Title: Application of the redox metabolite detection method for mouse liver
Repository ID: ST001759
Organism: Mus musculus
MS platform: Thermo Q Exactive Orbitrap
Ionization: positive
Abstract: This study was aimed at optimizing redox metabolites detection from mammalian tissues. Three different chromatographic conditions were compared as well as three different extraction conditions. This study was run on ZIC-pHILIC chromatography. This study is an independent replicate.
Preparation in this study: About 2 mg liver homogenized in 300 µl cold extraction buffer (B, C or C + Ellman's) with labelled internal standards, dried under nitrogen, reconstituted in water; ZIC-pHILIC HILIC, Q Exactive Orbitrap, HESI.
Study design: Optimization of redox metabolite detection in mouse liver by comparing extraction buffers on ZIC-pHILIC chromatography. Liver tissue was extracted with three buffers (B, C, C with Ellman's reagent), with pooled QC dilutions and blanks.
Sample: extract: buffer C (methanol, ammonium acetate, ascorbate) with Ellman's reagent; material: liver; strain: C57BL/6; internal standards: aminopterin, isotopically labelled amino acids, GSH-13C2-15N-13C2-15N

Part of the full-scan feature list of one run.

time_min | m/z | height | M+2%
8.59 | 146.081 | 1.6e5 | -
8.59 | 281.029 | 1.1e5 | -
8.59 | 178.071 | 9.9e4 | -
8.59 | 406.079 | 8.1e4 | -
8.59 | 143.995 | 6.7e4 | -
8.59 | 349.099 | 6.1e4 | -
8.59 | 443.150 | 5.7e4 | -
8.59 | 120.102 | 5.5e4 | -
8.59 | 187.108 | 5.2e4 | -
8.59 | 469.079 | 5.0e4 | -
8.59 | 215.064 | 4.7e4 | -
8.59 | 253.079 | 4.5e4 | -
8.59 | 253.179 | 3.9e4 | -
8.59 | 124.059 | 3.4e4 | -
8.61 | 129.066 | 3.5e5 | -
8.61 | 310.113 | 3.1e5 | -
8.61 | 286.139 | 2.6e5 | -
8.61 | 298.096 | 2.4e5 | -
8.61 | 221.063 | 1.7e5 | -
8.61 | 234.133 | 1.7e5 | -
8.61 | 235.021 | 1.5e5 | -
8.61 | 274.092 | 1.5e5 | -
8.61 | 415.093 | 1.1e5 | -
8.61 | 260.160 | 8.8e4 | -
8.61 | 377.050 | 7.6e4 | -
8.61 | 806.568 | 7.5e4 | -
8.61 | 414.177 | 7.5e4 | -
8.61 | 282.221 | 6.5e4 | -
8.61 | 196.073 | 6.4e4 | -
8.61 | 423.070 | 6.3e4 | -
8.61 | 130.123 | 5.2e4 | -
8.61 | 173.092 | 5.1e4 | -
8.61 | 155.118 | 4.6e4 | -
8.61 | 163.079 | 4.4e4 | -
8.61 | 761.585 | 4.3e4 | -
8.61 | 339.059 | 4.0e4 | -
8.61 | 372.065 | 3.7e4 | -
8.61 | 557.246 | 3.5e4 | -
8.64 | 407.096 | 3.5e5 | -
8.64 | 247.128 | 3.5e5 | -
8.64 | 233.149 | 3.3e5 | -
8.64 | 397.078 | 3.3e5 | -
8.64 | 431.070 | 2.9e5 | -
8.64 | 269.116 | 1.9e5 | -
8.64 | 758.568 | 1.5e5 | -
8.64 | 567.091 | 1.4e5 | -
8.64 | 617.179 | 1.3e5 | -
8.64 | 399.098 | 1.3e5 | -
8.64 | 292.102 | 1.3e5 | -
8.64 | 496.339 | 9.0e4 | -
8.64 | 320.170 | 8.6e4 | -
8.64 | 338.182 | 8.4e4 | -
8.64 | 782.567 | 8.4e4 | -
8.64 | 544.174 | 7.8e4 | -
8.64 | 406.100 | 7.7e4 | -
8.64 | 402.141 | 7.3e4 | -
8.64 | 413.052 | 7.1e4 | -
8.64 | 328.151 | 6.8e4 | -
8.64 | 101.017 | 6.5e4 | -
8.64 | 415.042 | 5.8e4 | -
8.64 | 226.159 | 5.7e4 | -
8.64 | 142.086 | 4.9e4 | -
8.64 | 201.087 | 4.7e4 | -
8.64 | 129.139 | 4.5e4 | -
8.64 | 189.123 | 4.5e4 | -
8.64 | 420.154 | 3.8e4 | -
8.66 | 415.075 | 3.0e5 | -
8.66 | 193.082 | 2.3e5 | -
8.66 | 125.076 | 2.2e5 | -
8.66 | 385.149 | 1.6e5 | -
8.66 | 208.073 | 1.3e5 | -
8.66 | 140.002 | 1.2e5 | -
8.66 | 342.131 | 1.1e5 | -
8.66 | 227.102 | 9.5e4 | -
8.66 | 176.092 | 7.6e4 | -
8.66 | 297.111 | 7.4e4 | -
8.66 | 174.076 | 6.9e4 | -
8.66 | 159.076 | 6.6e4 | -
8.66 | 551.115 | 5.5e4 | -
8.66 | 373.039 | 4.8e4 | -
8.66 | 684.201 | 4.7e4 | -
8.66 | 166.071 | 3.9e4 | -
8.69 | 333.069 | 2.1e5 | -
8.69 | 294.109 | 6.8e4 | -
8.69 | 301.074 | 4.3e4 | -
8.69 | 611.183 | 4.0e4 | -
8.69 | 303.154 | 3.9e4 | -
8.69 | 121.040 | 3.4e4 | -
8.71 | 156.024 | 1.7e5 | -
8.71 | 543.117 | 1.1e5 | -
8.71 | 252.144 | 6.9e4 | -
8.71 | 184.046 | 6.0e4 | -
8.71 | 332.922 | 4.6e4 | -
8.74 | 665.165 | 1.9e5 | -
8.74 | 156.066 | 1.9e5 | -
8.74 | 112.087 | 1.7e5 | -
8.74 | 111.068 | 1.3e5 | -
8.74 | 290.117 | 1.3e5 | -
8.74 | 387.149 | 1.1e5 | -
8.74 | 84.043 | 1.0e5 | -
8.74 | 370.121 | 1.0e5 | -
8.74 | 291.068 | 9.2e4 | -
8.74 | 689.115 | 8.5e4 | -
8.74 | 389.104 | 8.1e4 | -
8.74 | 124.024 | 8.1e4 | -
8.74 | 83.271 | 6.4e4 | -
8.74 | 145.061 | 4.9e4 | -
8.76 | 161.092 | 2.8e5 | -
8.76 | 156.128 | 2.6e5 | -
8.76 | 251.123 | 2.1e5 | -
8.76 | 328.090 | 2.0e5 | -
8.76 | 687.147 | 1.5e5 | -
8.76 | 111.055 | 1.5e5 | -
8.76 | 164.084 | 1.4e5 | -
8.76 | 156.064 | 1.1e5 | -
8.76 | 93.045 | 1.1e5 | -
8.76 | 81.045 | 1.1e5 | -
8.76 | 703.111 | 9.0e4 | -
8.76 | 365.112 | 7.5e4 | -
8.76 | 408.054 | 7.0e4 | -
8.76 | 153.091 | 5.8e4 | -
8.76 | 710.094 | 5.3e4 | -
8.79 | 178.059 | 3.0e5 | -
8.79 | 204.123 | 1.5e5 | -
8.79 | 253.023 | 1.5e5 | -
8.79 | 551.096 | 1.0e5 | -
8.79 | 544.075 | 7.7e4 | -
8.79 | 333.569 | 6.9e4 | -
8.79 | 186.076 | 5.5e4 | -
8.79 | 322.295 | 5.2e4 | -
8.81 | 118.079 | 3.1e5 | -
8.81 | 82.052 | 2.6e5 | -
8.81 | 83.060 | 1.9e5 | -
8.81 | 318.129 | 1.5e5 | -
8.81 | 388.172 | 1.4e5 | -
8.81 | 214.091 | 1.0e5 | -
8.81 | 348.140 | 6.3e4 | -
8.81 | 74.013 | 5.6e4 | -
8.81 | 233.174 | 4.9e4 | -
8.81 | 417.040 | 4.2e4 | -
8.84 | 333.106 | 3.3e5 | -
8.84 | 333.102 | 3.1e5 | -
8.84 | 215.102 | 1.8e5 | -
8.84 | 93.045 | 1.2e5 | -
8.84 | 95.060 | 1.2e5 | -
8.84 | 290.151 | 1.2e5 | -
8.84 | 138.066 | 9.5e4 | -
8.84 | 209.033 | 9.5e4 | -
8.84 | 98.984 | 9.3e4 | -
8.84 | 325.143 | 8.7e4 | -
8.84 | 113.107 | 8.0e4 | -
8.84 | 277.139 | 7.8e4 | -
8.84 | 74.014 | 7.7e4 | -
8.86 | 309.129 | 1.9e5 | -
8.86 | 403.044 | 1.4e5 | -
8.86 | 379.072 | 1.3e5 | -
8.86 | 86.096 | 9.9e4 | -
8.86 | 337.011 | 9.9e4 | -
8.86 | 386.074 | 8.9e4 | -
8.86 | 458.167 | 8.5e4 | -
8.89 | 145.049 | 1.9e5 | -
8.89 | 203.102 | 1.6e5 | -
8.89 | 246.090 | 1.4e5 | -
8.91 | 265.085 | 3.0e5 | -
8.91 | 382.114 | 2.9e5 | -
8.91 | 375.096 | 2.9e5 | -
8.91 | 413.997 | 1.8e5 | -
8.91 | 822.685 | 1.8e5 | -
8.91 | 273.018 | 1.7e5 | -
8.91 | 822.806 | 1.3e5 | -
8.93 | 98.984 | 2.7e5 | -
8.93 | 247.128 | 2.6e5 | -
8.93 | 199.021 | 2.3e5 | -
8.93 | 405.107 | 2.3e5 | -
8.93 | 250.110 | 2.0e5 | -
8.93 | 536.119 | 1.3e5 | -
8.93 | 270.054 | 1.2e5 | -
8.93 | 115.095 | 8.9e4 | -
8.93 | 71.072 | 8.0e4 | -
8.96 | 86.060 | 3.2e5 | -
8.96 | 187.109 | 2.5e5 | -
8.96 | 775.071 | 1.8e5 | -
8.96 | 114.055 | 1.7e5 | -
8.96 | 389.179 | 1.3e5 | -
8.96 | 284.106 | 1.2e5 | -
8.96 | 445.162 | 1.2e5 | -
8.96 | 73.065 | 1.1e5 | -
8.96 | 179.107 | 1.0e5 | -
8.96 | 328.011 | 9.7e4 | -
8.98 | 144.066 | 3.2e5 | -
8.98 | 127.032 | 3.1e5 | -
8.98 | 71.073 | 1.2e5 | -
8.98 | 101.017 | 1.0e5 | -
9.01 | 231.093 | 2.9e5 | -
9.01 | 132.070 | 2.0e5 | -
9.01 | 132.117 | 1.7e5 | -
9.01 | 86.096 | 1.6e5 | -
9.01 | 119.035 | 1.3e5 | -
9.01 | 136.105 | 1.1e5 | -
9.01 | 395.049 | 1.1e5 | -
9.01 | 137.059 | 1.0e5 | -
9.03 | 442.127 | 3.6e5 | -
9.03 | 577.157 | 2.5e5 | -
9.03 | 605.172 | 2.0e5 | -
9.03 | 188.102 | 1.8e5 | -
9.03 | 194.085 | 1.6e5 | -
9.03 | 85.028 | 1.6e5 | -
9.03 | 235.169 | 9.7e4 | -
9.03 | 72.081 | 9.0e4 | -
9.06 | 257.997 | 2.8e5 | -
9.06 | 87.016 | 2.0e5 | -
9.06 | 620.080 | 1.6e5 | -
9.08 | 348.041 | 3.6e5 | -
9.08 | 473.084 | 3.5e5 | -
9.08 | 753.090 | 2.4e5 | -
9.08 | 125.984 | 2.3e5 | -
9.08 | 427.050 | 1.5e5 | -
9.08 | 127.028 | 1.4e5 | -
9.08 | 126.008 | 1.1e5 | -
9.08 | 126.035 | 9.5e4 | -
9.08 | 91.769 | 9.4e4 | -
9.11 | 126.016 | 3.5e5 | -
9.11 | 351.077 | 3.0e5 | -
9.11 | 190.119 | 2.8e5 | -
9.11 | 97.027 | 2.2e5 | -
9.11 | 517.120 | 1.7e5 | -
9.11 | 126.013 | 1.4e5 | -
9.11 | 314.136 | 1.3e5 | -
9.11 | 824.092 | 1.2e5 | -
9.11 | 378.083 | 9.8e4 | -
9.11 | 127.039 | 9.5e4 | -
9.13 | 876.108 | 3.1e5 | 36
9.13 | 141.018 | 1.6e5 | -
9.13 | 330.008 | 1.3e5 | -
9.13 | 130.069 | 1.1e5 | -
9.13 | 116.053 | 7.8e4 | -
9.15 | 217.129 | 3.5e5 | -
9.15 | 361.056 | 1.9e5 | -
9.15 | 378.046 | 1.7e5 | -
9.15 | 130.010 | 1.7e5 | -
9.15 | 774.077 | 1.3e5 | -
9.15 | 131.056 | 1.2e5 | -
9.15 | 80.964 | 9.9e4 | -
9.18 | 520.084 | 2.4e5 | -
9.18 | 518.092 | 1.7e5 | -
9.18 | 403.232 | 1.2e5 | -
9.18 | 194.066 | 1.0e5 | -
9.18 | 128.107 | 7.0e4 | -
9.20 | 131.047 | 3.4e5 | -
9.20 | 247.092 | 2.1e5 | -
9.20 | 645.097 | 2.1e5 | -
9.20 | 184.021 | 1.4e5 | -
9.20 | 205.086 | 1.0e5 | -
9.20 | 146.081 | 9.9e4 | -
9.20 | 235.169 | 9.8e4 | -
9.20 | 281.061 | 9.0e4 | -
9.23 | 319.149 | 3.6e5 | -
9.23 | 458.100 | 3.5e5 | -
9.23 | 582.590 | 2.1e5 | -
9.23 | 367.149 | 2.0e5 | -
9.23 | 495.139 | 1.9e5 | -
9.23 | 129.021 | 1.5e5 | -
9.23 | 270.054 | 1.4e5 | -
9.23 | 246.021 | 1.4e5 | -
9.23 | 833.143 | 1.4e5 | -
9.23 | 174.040 | 1.3e5 | -
9.23 | 915.146 | 1.2e5 | -
9.23 | 268.104 | 1.2e5 | -
9.23 | 112.039 | 1.2e5 | -
9.23 | 252.997 | 1.1e5 | -
9.23 | 208.118 | 1.1e5 | -
9.23 | 126.031 | 1.1e5 | -
9.23 | 132.102 | 1.1e5 | -
9.23 | 361.365 | 9.4e4 | -
9.23 | 710.127 | 7.8e4 | -
9.23 | 75.093 | 7.5e4 | -
9.23 | 369.428 | 6.4e4 | -
9.25 | 524.057 | 2.4e5 | -
9.28 | 522.120 | 1.9e5 | -
9.28 | 583.115 | 1.8e5 | -
9.28 | 286.113 | 1.0e5 | -
9.28 | 130.061 | 9.4e4 | -
9.28 | 115.112 | 5.7e4 | -
9.30 | 428.036 | 2.8e5 | -
9.30 | 708.129 | 2.8e5 | -
9.30 | 191.074 | 2.4e5 | -
9.30 | 147.029 | 2.0e5 | -
9.30 | 160.108 | 1.3e5 | -
9.30 | 171.100 | 1.1e5 | -
9.30 | 83.060 | 9.5e4 | -
9.30 | 489.398 | 9.5e4 | -
9.30 | 532.384 | 8.2e4 | -
9.30 | 267.097 | 7.7e4 | -
9.30 | 116.034 | 6.8e4 | -
9.30 | 173.064 | 6.4e4 | -
9.30 | 250.188 | 6.2e4 | -
9.35 | 177.123 | 1.7e5 | -
9.35 | 151.048 | 8.2e4 | -
9.35 | 262.141 | 8.0e4 | -
9.35 | 730.110 | 8.0e4 | -
9.35 | 163.075 | 7.2e4 | -
9.35 | 605.097 | 6.7e4 | -
9.35 | 215.157 | 6.5e4 | -
9.35 | 126.091 | 5.5e4 | -
9.35 | 358.979 | 4.9e4 | -
9.38 | 686.097 | 3.5e5 | -
9.38 | 333.107 | 2.8e5 | -
9.38 | 128.082 | 1.6e5 | -
9.38 | 811.111 | 1.5e5 | -
9.38 | 131.162 | 7.2e4 | -
9.38 | 482.405 | 6.7e4 | -
9.38 | 83.271 | 5.8e4 | -
9.38 | 144.138 | 5.8e4 | -
9.38 | 262.128 | 5.1e4 | -
9.38 | 120.044 | 4.4e4 | -
9.38 | 327.253 | 3.7e4 | -
9.38 | 149.060 | 3.6e4 | -
9.40 | 235.128 | 3.0e5 | -
9.40 | 272.171 | 1.6e5 | -
9.40 | 316.059 | 1.1e5 | -
9.40 | 74.098 | 8.5e4 | -
9.40 | 415.042 | 7.9e4 | -
9.40 | 250.086 | 7.3e4 | -
9.40 | 539.037 | 6.7e4 | -
9.40 | 206.067 | 4.8e4 | -
9.40 | 174.087 | 4.6e4 | -
9.40 | 340.393 | 4.6e4 | -
9.40 | 200.164 | 3.7e4 | -
9.43 | 480.083 | 1.6e5 | -
9.43 | 146.980 | 1.6e5 | -
9.43 | 407.269 | 1.4e5 | -
9.43 | 392.287 | 7.6e4 | -
9.43 | 350.326 | 6.9e4 | -
9.43 | 164.067 | 5.5e4 | -
9.43 | 449.366 | 4.5e4 | -
9.45 | 502.065 | 2.0e5 | -
9.45 | 517.429 | 1.4e5 | -
9.45 | 399.250 | 1.4e5 | -
9.45 | 169.986 | 1.3e5 | -
9.45 | 538.044 | 1.2e5 | -
9.45 | 822.432 | 1.1e5 | -
9.45 | 155.043 | 1.1e5 | -
9.45 | 244.165 | 1.0e5 | -
9.45 | 492.404 | 9.2e4 | -
9.45 | 812.161 | 6.4e4 | -
9.45 | 163.071 | 6.1e4 | -
9.45 | 496.048 | 5.5e4 | -
9.45 | 473.119 | 5.2e4 | -
9.45 | 667.163 | 5.2e4 | -
9.45 | 394.352 | 5.2e4 | -
9.45 | 512.415 | 5.0e4 | -
9.45 | 488.301 | 5.0e4 | -
9.45 | 203.183 | 4.6e4 | -
9.45 | 376.100 | 4.1e4 | -
9.45 | 129.139 | 4.0e4 | -
9.45 | 241.154 | 3.9e4 | -
9.45 | 460.269 | 3.2e4 | -
9.48 | 290.087 | 2.5e5 | -
9.48 | 348.089 | 2.3e5 | -
9.48 | 308.097 | 1.7e5 | -
9.48 | 345.126 | 1.3e5 | -
9.48 | 246.181 | 1.0e5 | -
9.48 | 360.141 | 6.4e4 | -
9.48 | 448.290 | 6.4e4 | -
9.48 | 232.043 | 5.7e4 | -
9.48 | 559.022 | 5.5e4 | -
9.48 | 196.073 | 5.3e4 | -
9.48 | 411.063 | 4.9e4 | -
9.48 | 544.174 | 4.9e4 | -
9.48 | 327.078 | 4.2e4 | -
9.48 | 117.066 | 4.2e4 | -
9.48 | 412.060 | 4.1e4 | -
9.50 | 175.108 | 2.9e5 | -
9.50 | 139.123 | 2.2e5 | -
9.50 | 240.096 | 1.4e5 | -
9.50 | 219.097 | 1.2e5 | -
9.50 | 134.081 | 1.1e5 | -
9.50 | 228.196 | 1.0e5 | -
9.50 | 144.102 | 1.0e5 | -
9.50 | 101.017 | 9.6e4 | -
9.50 | 284.196 | 8.8e4 | -
9.50 | 236.095 | 7.3e4 | -
9.50 | 165.088 | 6.9e4 | -
9.50 | 340.160 | 5.2e4 | -
9.50 | 305.134 | 4.2e4 | -
9.50 | 101.107 | 3.4e4 | -
9.50 | 117.139 | 2.9e4 | -
9.53 | 323.144 | 1.7e5 | -
9.53 | 464.373 | 1.4e5 | -
9.53 | 436.342 | 1.3e5 | -
9.53 | 333.113 | 1.2e5 | -
9.53 | 122.096 | 6.5e4 | -
9.53 | 399.031 | 5.5e4 | -
9.53 | 150.112 | 4.5e4 | -
9.53 | 364.064 | 4.1e4 | -
9.53 | 357.282 | 4.1e4 | -
9.53 | 177.055 | 4.0e4 | -
9.55 | 288.119 | 3.7e5 | -
9.55 | 377.050 | 3.0e5 | -
9.55 | 709.129 | 2.2e5 | -
